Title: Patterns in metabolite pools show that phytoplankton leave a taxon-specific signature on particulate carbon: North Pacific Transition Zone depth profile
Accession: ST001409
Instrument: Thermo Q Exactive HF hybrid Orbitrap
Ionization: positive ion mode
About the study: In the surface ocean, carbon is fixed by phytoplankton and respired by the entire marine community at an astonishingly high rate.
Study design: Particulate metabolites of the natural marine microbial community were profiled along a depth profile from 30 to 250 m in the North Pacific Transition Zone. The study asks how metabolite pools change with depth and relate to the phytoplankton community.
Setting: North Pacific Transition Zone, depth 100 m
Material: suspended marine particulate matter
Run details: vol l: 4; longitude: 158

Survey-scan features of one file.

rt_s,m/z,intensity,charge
838,128.118,2.4e4,-
840,119.084,3.1e4,-
841,334.023,3.5e4,-
841,114.055,3.2e4,-
842,256.166,2.4e4,-
843,180.990,3.5e4,-
844,91.030,2.4e4,-
845,186.912,2.5e4,-
846,314.018,3.8e4,-
846,339.621,3.3e4,-
846,205.971,2.7e4,-
847,213.094,6.9e4,-
847,220.888,6.2e4,-
847,221.922,5.6e4,-
848,139.999,3.2e4,-
848,245.928,2.6e4,-
848,210.113,2.6e4,-
848,230.916,2.5e4,-
849,182.024,5.3e4,-
849,297.049,3.0e4,-
849,178.986,2.7e4,-
849,193.002,2.5e4,-
849,193.144,2.4e4,-
849,199.169,2.4e4,-
849,211.952,2.3e4,-
850,149.977,5.2e4,-
851,181.026,4.7e4,-
851,361.065,3.3e4,-
852,200.983,5.5e4,-
852,317.076,2.6e4,-
853,222.965,2.9e4,-
853,218.009,2.8e4,-
854,291.069,1.3e5,-
854,143.011,3.9e4,-
854,140.021,7.0e4,-
854,167.013,4.3e4,-
854,127.970,2.8e4,-
854,87.978,2.5e4,-
855,335.978,4.5e4,-
855,141.102,2.6e4,-
856,203.956,1.5e5,-
856,144.928,9.5e4,-
856,256.059,8.7e4,-
856,294.952,5.9e4,-
856,179.956,4.7e4,-
856,164.930,4.3e4,-
856,340.041,2.5e4,-
856,208.935,2.4e4,-
856,220.133,2.4e4,-
857,162.929,1.2e5,-
857,356.006,8.7e4,-
857,123.041,6.0e4,-
857,96.958,5.8e4,-
857,166.975,5.2e4,-
857,171.959,4.7e4,-
857,84.045,4.0e4,-
857,205.971,3.0e4,-
858,212.033,1.1e5,-
858,139.988,2.9e4,-
859,136.950,6.3e4,-
859,341.104,4.4e4,-
859,236.897,2.9e4,-
860,212.986,5.0e4,-
860,304.937,4.7e4,-
860,395.999,2.9e4,-
860,128.107,2.4e4,-
861,413.965,2.4e4,-
861,89.035,2.4e4,-
862,203.151,3.4e4,-
862,218.896,2.6e4,-
863,268.893,7.5e4,-
863,347.993,3.9e4,-
864,290.035,1.2e5,-
865,391.032,7.6e4,-
865,106.972,2.5e4,-
866,168.946,5.8e4,-
866,413.014,3.5e4,-
866,88.087,2.8e4,-
866,163.087,2.3e4,-
867,164.067,7.6e4,-
867,157.029,5.3e4,-
867,286.860,3.2e4,-
867,98.097,2.8e4,-
867,222.149,2.6e4,-
868,149.014,4.7e4,-
869,165.008,7.3e4,-
869,213.094,7.2e4,-
869,156.991,3.4e4,-
869,176.082,2.7e4,-
870,269.035,6.1e4,-
870,414.989,5.8e4,-
870,123.117,2.9e4,-
870,139.075,2.3e4,-
871,398.994,8.1e4,-
871,236.916,7.4e4,-
871,312.909,5.4e4,-
871,157.042,3.1e4,-
872,399.911,3.8e4,-
872,183.161,3.7e4,-
872,284.295,2.9e4,-
